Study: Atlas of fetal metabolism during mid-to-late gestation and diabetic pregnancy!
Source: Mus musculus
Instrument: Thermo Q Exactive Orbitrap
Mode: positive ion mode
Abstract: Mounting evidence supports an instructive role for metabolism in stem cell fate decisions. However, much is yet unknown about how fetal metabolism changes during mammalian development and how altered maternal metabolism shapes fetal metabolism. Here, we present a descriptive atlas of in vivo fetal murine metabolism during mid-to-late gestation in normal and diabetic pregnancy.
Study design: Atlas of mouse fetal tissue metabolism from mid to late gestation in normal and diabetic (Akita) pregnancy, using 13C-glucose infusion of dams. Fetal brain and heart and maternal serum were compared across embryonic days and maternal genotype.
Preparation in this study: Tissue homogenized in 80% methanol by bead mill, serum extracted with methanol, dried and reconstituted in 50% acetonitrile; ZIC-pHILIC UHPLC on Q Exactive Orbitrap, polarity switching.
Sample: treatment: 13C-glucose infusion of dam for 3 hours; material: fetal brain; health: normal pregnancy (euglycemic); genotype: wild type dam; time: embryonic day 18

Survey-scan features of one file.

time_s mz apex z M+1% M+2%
307 138.0592 2.2e4 - - -
307 205.0195 2.1e4 - - -
307 129.0655 2.1e4 - - -
307 143.0720 2.0e4 - - -
307 257.1229 1.9e4 - - -
307 188.0420 1.8e4 - - -
307 415.2087 1.7e4 - - -
307 143.0389 1.4e4 - - -
310 146.0805 6.9e4 - - -
310 308.1586 5.6e4 - - -
310 205.1068 4.4e4 - - -
310 350.1014 3.2e4 - - -
310 138.0367 3.1e4 - - -
310 332.1449 2.4e4 - - -
310 132.0650 2.3e4 - - -
310 256.0576 1.7e4 - - -
310 217.1786 1.5e4 - - -
313 405.1400 6.3e4 - - -
313 232.1166 6.2e4 - - -
313 261.1430 6.1e4 - - -
313 434.1198 5.2e4 - - -
313 199.0627 4.5e4 - - -
313 266.1010 4.1e4 - - -
313 245.0150 2.9e4 - - -
313 235.1164 2.9e4 - - -
313 304.1136 2.3e4 - - -
313 261.1795 2.2e4 - - -
313 205.1746 2.0e4 - - -
313 227.0685 1.6e4 - - -
313 156.1011 1.5e4 - - -
316 245.1594 8.6e4 - - -
316 512.1706 3.7e4 - - -
316 138.0718 3.3e4 - - -
316 215.1379 3.1e4 - - -
316 218.0775 2.7e4 - - -
316 243.1359 1.5e4 - - -
316 426.1844 1.3e4 - - -
316 89.1075 1.3e4 - - -
316 100.0506 1.3e4 - - -
316 110.0712 1.2e4 - - -
316 186.2209 1.1e4 - - -
320 152.0466 1.0e5 - - -
320 192.0493 6.6e4 - - -
320 448.1800 3.9e4 - - -
320 278.1330 3.6e4 - - -
320 197.0575 3.3e4 - - -
320 448.0832 2.7e4 - - -
320 274.1746 2.5e4 - - -
320 295.1273 2.4e4 - - -
320 174.9970 2.3e4 - - -
320 266.1222 2.1e4 - - -
320 244.1327 2.0e4 - - -
320 325.1587 1.9e4 - - -
320 104.0821 1.6e4 - - -
320 230.1010 1.6e4 - - -
320 211.8486 1.5e4 - - -
320 280.1610 1.3e4 - - -
320 122.0597 1.2e4 - - -
323 224.1117 1.4e5 1 8 -
323 217.0670 1.2e5 - - -
323 197.0524 9.0e4 - - -
323 158.0441 8.4e4 - - -
323 217.1536 8.2e4 - - -
323 212.0802 6.0e4 - - -
323 238.1270 3.1e4 - - -
323 260.0684 3.0e4 - - -
323 347.1543 2.4e4 - - -
323 186.1229 2.2e4 - - -
323 216.0290 1.5e4 - - -
323 429.2429 1.3e4 - - -
323 183.1009 1.3e4 - - -
323 257.1675 1.2e4 - - -
323 468.2409 1.0e4 - - -
326 222.0960 1.4e5 1 8 -
326 212.0833 1.3e5 - - -
326 212.0858 1.2e5 - - -
326 204.0857 1.0e5 - - -
326 212.1303 8.6e4 - - -
326 118.0524 7.6e4 - - -
326 318.1294 6.2e4 - - -
326 188.1273 6.1e4 - - -
326 477.1601 5.6e4 - - -
326 212.1753 4.7e4 - - -
326 238.0731 4.0e4 - - -
326 359.1826 3.1e4 - - -
326 282.0817 3.1e4 - - -
326 245.0886 2.8e4 - - -
326 182.1015 2.6e4 - - -
326 244.1166 2.4e4 - - -
326 216.0966 1.8e4 - - -
326 435.2061 1.5e4 - - -
326 198.1116 1.4e4 - - -
326 447.3444 1.3e4 - - -
326 158.0957 1.2e4 - - -
329 356.2159 9.8e4 1 23 -
329 244.0786 7.9e4 - - -
329 292.1485 6.8e4 1 22 -
329 282.0471 6.3e4 - - -
329 118.0979 5.9e4 - - -
329 212.1238 5.4e4 - - -
329 212.0762 3.8e4 - - -
329 339.1743 3.6e4 - - -
329 203.1016 3.3e4 - - -
329 177.0860 2.8e4 - - -
329 252.0853 2.6e4 - - -
329 164.0731 2.6e4 - - -
329 334.1740 2.4e4 - - -
329 196.0625 2.1e4 - - -
329 81.0450 2.0e4 - - -
329 500.2937 1.8e4 - - -
329 312.1635 1.8e4 - - -
329 172.0361 1.8e4 - - -
329 187.0568 1.5e4 - - -
329 392.2849 1.5e4 - - -
329 272.0876 1.4e4 - - -
332 118.0718 1.7e5 - - -
332 212.0586 1.3e5 - - -
332 118.0825 1.2e5 - - -
332 304.1486 5.6e4 - - -
332 351.1742 4.1e4 - - -
332 155.0096 3.9e4 - - -
332 378.1307 3.3e4 - - -
332 162.0493 2.9e4 - - -
332 130.0992 2.7e4 - - -
332 186.0751 2.2e4 - - -
332 196.0959 2.0e4 - - -
332 198.1227 1.5e4 - - -
332 247.1276 1.3e4 - - -
336 130.1015 1.5e5 - - -
336 130.0695 1.3e5 - - -
336 194.1013 1.1e5 - - -
336 478.1442 7.2e4 - - -
336 300.1901 6.8e4 - - -
336 131.0828 6.3e4 - - -
336 130.1250 4.3e4 - - -
336 283.0310 3.5e4 - - -
336 319.1117 3.3e4 - - -
336 413.1754 2.4e4 - - -
336 130.0938 2.1e4 - - -
336 288.2014 1.8e4 - - -
336 212.3413 1.4e4 - - -
336 384.1771 1.3e4 - - -
336 439.2080 1.0e4 - - -
339 212.1044 1.2e5 - - -
339 368.2159 7.2e4 - - -
339 235.0912 5.8e4 - - -
339 152.0675 4.9e4 - - -
339 245.0755 4.9e4 - - -
339 281.1341 4.6e4 - - -
339 352.1691 4.1e4 - - -
339 273.0467 4.1e4 - - -
339 174.0493 3.8e4 - - -
339 364.1692 3.7e4 - - -
339 259.1637 3.5e4 - - -
339 468.1593 1.9e4 - - -
339 233.1483 1.8e4 - - -
339 103.0501 1.7e4 - - -
339 215.1016 1.6e4 - - -
339 323.1612 1.5e4 - - -
339 222.1074 1.3e4 - - -
342 257.0728 1.3e5 - - -
342 70.0653 1.1e5 - - -
342 130.1029 1.1e5 - - -
342 118.1007 9.4e4 - - -
342 786.1598 4.7e4 1 37 -
342 171.0888 3.8e4 - - -
342 167.0905 2.7e4 - - -
345 116.0359 1.5e5 - - -
345 130.0804 1.0e5 - - -
345 359.1538 5.6e4 - - -
345 117.0583 5.4e4 - - -
345 174.0378 3.3e4 - - -
345 244.1275 2.9e4 - - -
345 170.0673 2.4e4 - - -
345 145.0964 1.7e4 - - -
345 212.1195 1.7e4 - - -
345 188.1022 1.6e4 - - -
349 245.1481 1.2e5 1 20 -
349 267.1182 4.2e4 - - -
349 155.0419 3.5e4 - - -
349 337.1583 2.7e4 - - -
349 170.1168 2.4e4 - - -
349 185.1639 2.2e4 - - -
349 379.1682 2.1e4 - - -
349 190.0115 1.3e4 - - -
352 117.0866 1.3e5 - - -
352 212.1023 1.1e5 - - -
352 160.0960 1.1e5 - - -
352 71.0688 8.5e4 - - -
352 212.1147 5.8e4 - - -
352 212.1074 5.0e4 - - -
352 381.1777 4.6e4 - - -
352 350.1533 4.5e4 - - -
352 106.0861 3.3e4 - - -
352 216.1219 2.4e4 - - -
352 240.1075 2.2e4 - - -
352 434.0357 2.1e4 - - -
352 416.0252 2.1e4 - - -
352 212.0497 1.8e4 - - -
355 248.1226 1.6e5 1 14 -
